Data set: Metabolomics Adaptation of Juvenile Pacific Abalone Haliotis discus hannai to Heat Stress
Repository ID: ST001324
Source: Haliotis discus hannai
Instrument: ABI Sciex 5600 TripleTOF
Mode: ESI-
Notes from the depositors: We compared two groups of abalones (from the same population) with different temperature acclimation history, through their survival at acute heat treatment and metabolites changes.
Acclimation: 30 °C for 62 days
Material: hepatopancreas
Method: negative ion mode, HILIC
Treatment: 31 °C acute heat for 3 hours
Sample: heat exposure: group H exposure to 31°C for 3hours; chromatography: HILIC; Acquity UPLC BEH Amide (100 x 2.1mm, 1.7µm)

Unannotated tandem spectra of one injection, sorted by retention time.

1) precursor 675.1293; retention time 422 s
[103.0376 3] | [131.0288 3] | [175.0264 36] | [193.0307 5] | [323.0236 75] | [324.0372 3] | [351.0563 100] | [507.2037 3] | [525.2301 3] | [625.1016 7] | [640.2264 3] | [657.2782 5]

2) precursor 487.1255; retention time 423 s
[73.0250 7] | [78.9567 27] | [96.9590 7] | [110.0427 7] | [122.9860 13] | [150.9827 13] | [165.0009 7] | [170.9895 7] | [184.9461 13] | [192.9956 7] | [210.9987 7] | [229.0127 7] | [256.9641 7] | [268.0150 7] | [272.9541 7] | [293.0552 7] | [304.0324 99] | [306.0769 7] | [309.8303 6] | [312.0804 7] | [316.9828 7] | [322.0494 6] | [325.1664 6] | [328.9761 7] | [330.0424 6] | [336.0564 27] | [336.9303 6] | [343.1756 6] | [384.0024 13] | [385.0165 7] | [386.2280 7] | [402.0066 7] | [416.0090 7] | [427.3469 7] | [428.0240 100] | [451.3125 7]

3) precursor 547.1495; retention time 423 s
[304.0373 16] | [336.0590 3] | [383.9886 6] | [416.0262 2] | [428.0269 100] | [487.0916 3]

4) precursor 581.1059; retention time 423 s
[78.9617 4] | [87.0078 4] | [96.9714 4] | [115.0034 4] | [131.0320 2] | [157.0041 2] | [175.0246 27] | [193.0385 10] | [211.0028 2] | [229.0106 4] | [299.0469 2] | [300.0319 2] | [304.0471 4] | [323.0312 6] | [351.0537 100] | [383.9941 2] | [405.0724 4] | [416.0233 4] | [428.0298 23] | [487.0792 4] | [501.1264 2] | [547.0203 2]

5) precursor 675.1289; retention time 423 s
[87.0091 2] | [131.0384 2] | [175.0246 51] | [193.0366 18] | [323.0261 52] | [351.0563 100] | [657.2782 3]

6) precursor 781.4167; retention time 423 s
[157.0023 15] | [175.0227 31] | [225.9880 13] | [228.0758 13] | [232.0126 15] | [259.0294 13] | [260.0233 13] | [274.0464 13] | [280.0108 13] | [300.0417 13] | [304.0152 13] | [323.0286 77] | [351.0590 100] | [458.0427 31] | [461.9518 13] | [480.0458 31] | [507.2132 13] | [525.1979 13] | [530.1855 13] | [553.1838 13] | [601.1415 13] | [605.2279 13] | [620.2063 13] | [623.2267 13] | [626.1702 13] | [634.2985 15] | [639.1779 13] | [641.0196 13] | [643.1918 13] | [652.3301 46] | [657.2062 13] | [660.2575 13] | [675.0945 15] | [675.2588 31] | [745.2505 15] | [763.3711 31]

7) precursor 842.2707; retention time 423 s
[80.9686 11] | [113.0212 9] | [124.0026 32] | [220.0260 43] | [229.0531 9] | [251.2540 9] | [252.0521 100] | [255.3155 9] | [256.0840 9] | [264.0223 11] | [286.0013 9] | [296.0435 32] | [298.1484 9] | [323.0135 11] | [351.0458 11] | [353.0603 11] | [652.3193 11] | [702.2208 11] | [721.9153 9] | [722.0173 9] | [722.1948 9] | [744.3339 9] | [745.1201 11] | [748.1882 9] | [752.2259 9] | [754.3203 9] | [760.1790 9] | [761.3340 9] | [781.3793 22] | [781.6033 9] | [781.7526 9] | [782.0394 9] | [787.9927 9] | [810.1947 43] | [824.2190 22] | [839.6052 11]

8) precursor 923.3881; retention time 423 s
[100.0454 21] | [178.0475 21] | [213.0573 21] | [217.0014 21] | [220.0344 21] | [229.0085 21] | [252.0655 25] | [264.0155 21] | [297.1447 21] | [300.0441 21] | [314.0547 21] | [351.0511 21] | [378.0280 50] | [406.0516 21] | [437.1490 25] | [443.0984 21] | [665.2429 100] | [725.2759 21] | [745.1815 21] | [747.2928 21] | [750.7466 21] | [751.1240 21] | [763.2507 21] | [769.3076 21] | [773.9608 21] | [787.8468 21] | [810.1707 25] | [816.2621 21] | [842.0746 21] | [842.2296 100] | [843.1882 25] | [845.2707 21] | [863.0585 21] | [879.1596 21] | [882.7801 21] | [905.2808 25]

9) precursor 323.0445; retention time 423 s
[78.9605 100] | [96.9687 78] | [111.0178 17] | [138.9815 13] | [150.9810 7] | [192.9897 5] | [210.9987 11] | [280.0249 3]

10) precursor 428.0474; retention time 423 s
[60.0145 6] | [62.9621 7] | [70.0277 6] | [78.9592 87] | [89.0356 6] | [96.9701 62] | [103.0418 7] | [110.0353 14] | [111.0252 7] | [113.0212 6] | [119.0333 6] | [120.9652 6] | [122.0232 6] | [122.9844 14] | [138.9782 7] | [150.9723 7] | [158.9222 7] | [171.9888 7] | [184.9462 14] | [192.9878 21] | [211.0028 21] | [225.1185 6] | [259.1403 6] | [261.0259 7] | [263.1439 6] | [272.9494 6] | [280.0719 6] | [292.1370 6] | [296.1668 7] | [298.9740 6] | [303.0163 6] | [304.0324 100] | [310.1322 6] | [323.0211 7] | [346.0609 7] | [383.9969 14]

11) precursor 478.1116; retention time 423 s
[112.0359 13] | [123.0514 26] | [124.0073 13] | [182.0185 13] | [196.0315 13] | [196.8923 13] | [256.8537 13] | [284.0345 13] | [302.0533 100] | [304.0471 26] | [314.1469 11] | [322.1074 11] | [323.0312 26] | [325.0701 11] | [339.9292 11] | [342.9283 11] | [344.0665 11] | [350.0854 11] | [351.0537 11] | [353.0841 13] | [354.0856 11] | [358.2148 11] | [364.0366 11] | [366.0718 11] | [368.1020 11] | [368.3150 11] | [369.9295 11] | [390.2874 11] | [405.9072 11] | [406.0856 11] | [412.1000 11] | [415.2870 11] | [416.0721 11] | [418.1270 11] | [428.0211 13] | [460.0690 13]

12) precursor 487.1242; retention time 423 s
[78.9580 22] | [96.9701 15] | [110.0397 7] | [113.0227 7] | [122.9844 22] | [124.0058 7] | [128.0268 7] | [138.9815 7] | [143.0432 7] | [163.0499 7] | [172.9393 15] | [179.0484 15] | [184.9385 7] | [192.9917 15] | [229.0127 15] | [229.9792 7] | [243.9481 7] | [249.1090 7] | [272.9402 7] | [301.0576 7] | [302.0606 7] | [302.6715 6] | [304.0348 97] | [304.9814 6] | [309.0146 6] | [317.0078 6] | [317.9869 7] | [322.0519 15] | [323.0261 15] | [336.0512 22] | [383.9969 22] | [416.0377 15] | [428.0240 100] | [452.2175 7] | [469.2324 7] | [478.0742 15]

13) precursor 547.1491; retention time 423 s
[304.0299 16] | [336.0616 3] | [383.9914 2] | [416.0291 2] | [428.0211 100] | [487.0854 3]

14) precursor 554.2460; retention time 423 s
[128.0363 6] | [144.0635 12] | [146.0438 6] | [153.0498 6] | [190.0589 18] | [191.0133 6] | [194.0826 6] | [255.1336 6] | [300.0465 12] | [304.0250 24] | [323.0211 6] | [324.0347 18] | [332.1597 6] | [336.0590 6] | [376.2214 6] | [378.0362 5] | [382.2035 5] | [383.9886 6] | [385.1351 5] | [387.1786 5] | [392.7260 5] | [392.8708 5] | [395.1470 5] | [396.0890 5] | [404.1707 5] | [405.0441 5] | [405.1459 5] | [416.0204 5] | [428.0298 100] | [449.1894 12] | [456.0598 6] | [487.0854 6] | [510.0910 6] | [536.2244 18] | [537.1620 6] | [547.2405 6]

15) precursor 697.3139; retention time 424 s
[87.0091 13] | [104.0328 6] | [130.0542 13] | [157.0146 6] | [175.0320 13] | [183.0780 6] | [193.0366 13] | [204.0892 19] | [226.9968 6] | [228.9978 6] | [245.0380 6] | [273.1027 19] | [289.0706 13] | [294.9709 6] | [300.0417 92] | [301.0235 6] | [306.0745 19] | [311.1700 6] | [323.0438 6] | [332.1853 6] | [335.1553 6] | [341.1351 6] | [346.0505 6] | [351.0616 100] | [360.1564 6] | [373.0417 13] | [375.0611 6] | [377.1624 67] | [396.0498 13] | [447.1693 13] | [472.1990 13] | [592.2301 55] | [610.2651 13] | [653.2996 19] | [679.2671 74] | [695.1075 13]

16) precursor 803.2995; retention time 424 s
[179.0521 14] | [300.0490 14] | [304.0128 14] | [309.0813 14] | [351.0458 14] | [364.1224 14] | [377.1514 14] | [410.1282 14] | [447.1425 14] | [460.1173 14] | [480.0489 14] | [502.0392 14] | [502.1871 14] | [553.0351 14] | [586.1549 41] | [592.2335 14] | [627.0250 14] | [634.9676 12] | [637.0905 12] | [653.2493 14] | [675.3245 12] | [677.3821 12] | [678.0773 12] | [679.2854 27] | [683.1366 14] | [683.3093 12] | [693.2747 12] | [697.2878 100] | [697.4586 14] | [705.2778 12] | [712.7805 12] | [714.6201 12] | [715.1912 12] | [715.6197 12] | [759.2997 14] | [785.3125 14]

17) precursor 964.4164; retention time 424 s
[300.0465 100]

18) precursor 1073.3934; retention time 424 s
[300.0514 2] | [706.2858 3] | [964.3746 100]

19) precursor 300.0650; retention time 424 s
[78.9592 100] | [96.9714 3]

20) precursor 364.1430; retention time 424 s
[41.0040 5] | [53.0403 5] | [57.0368 5] | [59.0139 11] | [62.9665 11] | [71.0143 5] | [73.0286 5] | [78.9605 100] | [80.9648 5] | [83.0173 5] | [85.0332 5] | [87.0104 5] | [89.0263 22] | [96.9687 5] | [101.0205 5] | [109.0264 5] | [113.0272 11] | [119.0333 22] | [125.0282 5] | [126.0564 5] | [127.0080 5] | [138.9782 5] | [142.0432 5] | [154.0528 5] | [161.0481 5] | [163.0337 5] | [168.0711 5] | [178.0344 5] | [179.0540 5] | [184.0623 5] | [188.0128 5] | [196.0689 5] | [202.0386 5] | [216.0523 5] | [300.0490 11] | [301.0576 11]

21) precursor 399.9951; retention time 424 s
[78.9580 19] | [79.9589 8] | [80.9661 8] | [94.9848 8] | [100.0398 8] | [100.9386 8] | [111.0044 8] | [112.9331 8] | [116.9284 9] | [117.9411 8] | [124.0120 8] | [125.0533 8] | [126.0185 8] | [128.9316 8] | [131.0417 8] | [138.0602 8] | [162.0072 8] | [164.9088 8] | [178.8829 100] | [180.8978 9] | [211.0538 8] | [228.0440 8] | [237.1156 8] | [253.0280 8] | [255.1269 8] | [257.0992 8] | [259.0091 8] | [260.1208 8] | [277.9710 8] | [280.9640 8] | [282.0368 8] | [283.0478 8] | [284.1198 8] | [286.0679 8] | [291.0763 8] | [300.0490 9]

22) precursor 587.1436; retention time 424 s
[78.9617 6] | [242.0707 22] | [253.0660 6] | [286.0204 6] | [299.1757 6] | [300.0465 100] | [360.0204 5] | [363.1255 5] | [364.9702 5] | [368.1667 5] | [377.1323 5] | [382.9924 5] | [385.0717 6] | [403.0978 5] | [406.1564 5] | [412.0743 5] | [436.2827 5] | [438.1809 5] | [455.1150 5] | [457.0778 5] | [463.0822 5] | [465.9747 5] | [466.4997 5] | [467.0249 5] | [471.1643 5] | [480.2121 5] | [483.0958 6] | [486.9645 5] | [496.0775 5] | [498.0231 5] | [499.2187 5] | [507.1784 5] | [507.2892 5] | [527.0417 5] | [528.1812 5] | [543.1979 6]

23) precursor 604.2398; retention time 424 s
[78.9630 3] | [89.0249 9] | [113.0227 6] | [119.0363 15] | [126.0611 3] | [143.0398 3] | [154.0476 6] | [158.9275 3] | [161.0499 6] | [177.0345 3] | [179.0540 100] | [181.2155 3] | [184.0585 6] | [186.0697 3] | [221.0528 3] | [282.0415 9] | [300.0465 9] | [301.0430 3] | [302.0533 3] | [303.0628 3] | [304.0961 6] | [323.0261 6] | [341.0987 3] | [346.1184 6] | [364.1277 6] | [364.6589 3] | [365.0884 3] | [371.2254 3] | [380.0088 12] | [381.0094 6] | [381.9645 3] | [383.1134 3] | [396.1309 3] | [398.2006 3] | [485.1025 3] | [586.1549 3]

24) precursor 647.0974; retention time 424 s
[114.9989 3] | [159.0409 3] | [161.0427 3] | [175.0320 3] | [179.0634 6] | [184.0604 3] | [195.0235 3] | [200.1057 3] | [282.0297 3] | [300.0490 15] | [323.0261 100] | [323.1777 3] | [364.1197 3] | [365.1125 3] | [380.0060 3] | [403.0132 3] | [440.2661 3] | [457.1048 3] | [467.1160 3] | [489.2122 3] | [506.1472 3] | [508.9776 3] | [510.0720 3] | [517.1710 3] | [518.2326 3] | [521.0388 3] | [525.0562 3] | [528.9566 3] | [532.2065 3] | [565.2236 3] | [570.9142 3] | [577.5922 3] | [585.2095 3] | [586.1549 3] | [586.2706 3] | [604.0599 3]

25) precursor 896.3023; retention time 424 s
[175.0283 7] | [193.0327 3] | [300.0417 13] | [350.0723 3] | [351.0537 100]

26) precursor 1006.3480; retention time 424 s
[128.8773 17] | [287.9987 17] | [300.0319 20] | [333.0542 17] | [349.0345 17] | [349.9750 17] | [351.0484 60] | [353.6732 17] | [367.0754 17] | [383.0832 17] | [395.0744 40] | [422.0154 17] | [459.0538 17] | [460.0630 17] | [560.7089 17] | [561.2347 17] | [574.3308 17] | [583.6263 17] | [610.2166 17] | [629.7128 17] | [654.1978 17] | [667.0056 17] | [703.2267 17] | [705.0613 17] | [705.2853 20] | [748.2574 17] | [753.2091 17] | [781.0887 17] | [828.1857 20] | [834.4944 17] | [846.2720 17] | [886.9521 17] | [896.2087 20] | [896.3770 20] | [926.3274 100] | [962.3159 20]

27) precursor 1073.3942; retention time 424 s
[88.9918 43] | [170.0463 43] | [273.0052 43] | [323.0261 43] | [325.1360 43] | [351.0590 43] | [366.0718 43] | [371.8782 43] | [378.0362 43] | [379.0068 43] | [395.0660 43] | [513.1935 43] | [592.1823 43] | [611.2828 43] | [677.1810 43] | [690.1553 43] | [705.1920 43] | [720.0437 43] | [772.3275 43] | [796.2908 43] | [848.0963 43] | [926.3231 50] | [949.2994 43] | [953.1308 50] | [953.3738 43] | [962.3507 43] | [977.3707 43] | [988.0713 43] | [990.3873 43] | [1006.1496 43] | [1006.2744 100] | [1006.4572 50] | [1007.2822 43] | [1013.1423 43] | [1013.2452 50] | [1013.5986 43]

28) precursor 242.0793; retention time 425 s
[58.0302 33] | [61.9890 33] | [65.0419 67] | [66.0328 29] | [69.0329 33] | [76.0017 29] | [77.0417 29] | [78.9592 29] | [80.0292 100] | [84.0460 33] | [85.0669 29] | [92.0589 29] | [93.0350 33] | [95.0533 100] | [97.0282 100] | [98.0079 29] | [98.9395 29] | [112.0819 33] | [113.0197 33] | [121.0239 29] | [136.0760 29] | [137.0186 29] | [139.0444 29] | [154.0842 33] | [160.0953 29] | [181.1587 33]

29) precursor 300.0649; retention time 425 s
[78.9592 100] | [96.9700 3]

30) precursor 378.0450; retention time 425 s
[61.9890 3] | [78.9605 100] | [80.9660 3] | [96.9714 7] | [156.9354 19] | [174.9521 26] | [282.0367 11] | [300.0367 3] | [323.9992 5] | [342.0024 7] | [360.0044 3]

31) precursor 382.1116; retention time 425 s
[45.0006 8] | [78.9555 94] | [79.9589 20] | [96.9659 30] | [122.9719 10] | [124.0057 100] | [126.1637 8] | [128.0331 8] | [130.9934 10] | [134.0460 8] | [156.9407 20] | [159.0657 10] | [166.0223 10] | [173.0631 10] | [174.9446 10] | [220.9734 8] | [223.1114 8] | [233.0990 8] | [235.0297 20] | [248.1008 8] | [253.0503 20] | [255.1403 8] | [258.1119 8] | [262.0349 8] | [264.0383 8] | [277.0860 8] | [282.0202 10] | [285.0206 8] | [294.2858 8] | [300.0489 76] | [321.0691 10] | [337.0721 20] | [341.9973 10] | [346.0792 10] | [364.0874 30] | [378.0334 10]

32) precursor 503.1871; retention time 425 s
[57.0347 29] | [59.0160 33] | [61.9901 33] | [71.0131 33] | [73.0322 33] | [78.9592 67] | [89.0210 67] | [96.9604 67] | [101.0275 67] | [113.0287 67] | [119.0348 67] | [149.0412 33] | [161.0516 100] | [179.0578 67] | [211.0007 67] | [221.0632 67] | [268.9130 29] | [275.0709 29] | [282.9650 29] | [294.0857 29] | [300.0659 33] | [301.7748 29] | [305.0476 29] | [323.0311 33] | [325.0295 29] | [339.9473 29] | [341.1013 29] | [351.0615 29] | [370.2133 29] | [382.0743 29] | [383.1244 100] | [415.2955 29] | [421.0083 29] | [423.0870 29] | [440.3132 33] | [503.1859 67]

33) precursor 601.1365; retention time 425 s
[78.9555 2] | [300.0489 100] | [380.0142 2]

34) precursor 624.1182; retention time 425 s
[78.9580 4] | [96.9714 3] | [300.0514 100] | [301.0551 3] | [322.0291 3] | [323.0286 80] | [402.9905 4] | [584.1797 3] | [607.0927 3]

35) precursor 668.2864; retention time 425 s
[122.9766 29] | [128.0379 6] | [129.0209 7] | [130.0526 7] | [173.0076 15] | [175.0264 7] | [193.0326 7] | [204.0852 7] | [300.0538 100] | [311.1848 7] | [323.0311 40] | [339.1807 7] | [349.0449 15] | [350.0643 7] | [367.0457 22] | [377.1623 7] | [446.9701 7] | [447.1633 29] | [451.1183 7] | [461.1125 6] | [462.7102 6] | [462.9521 6] | [465.1347 6] | [479.7748 6] | [482.2374 6] | [486.1739 6] | [490.1917 6] | [500.1139 6] | [507.2416 6] | [510.1608 6] | [525.9807 6] | [592.2231 22] | [610.2442 7] | [624.0759 7] | [624.2058 7] | [666.0911 7]

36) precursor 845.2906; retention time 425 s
[299.1270 3] | [300.0489 100] | [302.0581 3]

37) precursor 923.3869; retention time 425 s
[88.0385 10] | [300.0392 100] | [323.0336 12] | [378.0388 59] | [459.8067 10] | [605.2243 12] | [622.1500 12] | [622.2798 12] | [665.2609 24] | [787.1013 10] | [790.2941 24] | [793.1213 10] | [803.9387 10] | [813.8988 10] | [826.0637 10] | [827.3566 10] | [832.9321 10] | [833.6177 10] | [836.3506 10] | [841.2712 12] | [843.1921 10] | [844.2126 10] | [845.0295 12] | [845.2256 35] | [862.0677 10] | [863.2689 10] | [863.9668 10] | [869.1959 10] | [871.4138 10] | [876.1952 10] | [879.2386 10] | [883.1349 10] | [892.7579 10] | [905.3271 12] | [920.4086 12] | [920.5152 12]

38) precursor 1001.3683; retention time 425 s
[88.0135 12] | [203.8122 12] | [323.0235 27] | [351.0615 14] | [356.1246 12] | [378.0252 14] | [442.1168 12] | [456.0357 55] | [458.0636 12] | [478.0280 12] | [478.9964 12] | [489.9087 12] | [494.0575 12] | [499.4886 12] | [528.5234 12] | [535.2648 12] | [597.2198 12] | [615.5672 12] | [665.2536 14] | [699.2298 12] | [920.4555 12] | [921.0696 12] | [923.3484 100] | [923.4808 14] | [924.2497 12] | [941.2369 12] | [950.8152 12] | [952.7835 12] | [957.3306 14] | [958.2091 12] | [959.5233 12] | [959.8019 12] | [961.7010 12] | [965.3696 12] | [998.1728 14] | [999.5452 14]

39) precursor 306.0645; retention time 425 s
[41.9989 17] | [59.0171 17] | [61.9890 100] | [71.0179 17] | [78.9592 100] | [80.9673 40] | [83.0352 17] | [86.0274 17] | [94.0407 17] | [95.0245 17] | [96.0175 17] | [96.9714 80] | [98.0316 40] | [105.0169 17] | [110.0456 20] | [110.9526 17] | [113.0197 17] | [115.0019 17] | [116.9268 17] | [128.0363 17] | [129.0209 17] | [133.0148 20] | [135.0648 17] | [140.0371 17] | [149.0103 17] | [149.9880 17] | [150.9809 40] | [160.1131 17] | [166.0984 17] | [168.0274 17] | [176.9971 40] | [190.9958 17] | [195.0077 40] | [210.0852 17] | [224.0696 17] | [229.1147 17]

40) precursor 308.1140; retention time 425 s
[42.0026 50] | [46.9991 43] | [61.9912 50] | [70.0360 43] | [73.9949 43] | [78.9630 50] | [80.9635 43] | [82.0343 43] | [87.0065 43] | [88.0359 50] | [89.0223 43] | [94.0271 43] | [96.0506 43] | [96.9756 43] | [98.0260 43] | [98.9926 50] | [102.0542 100] | [102.9862 43] | [105.0270 43] | [106.0462 43] | [110.0382 43] | [110.9941 43] | [112.0016 43] | [114.0274 43] | [116.9314 43] | [124.0762 50] | [126.0627 50] | [128.0411 50] | [143.0381 50] | [144.0601 100] | [146.0454 100] | [159.0497 43] | [163.1180 43] | [170.0536 100] | [179.8823 50] | [188.0609 100]
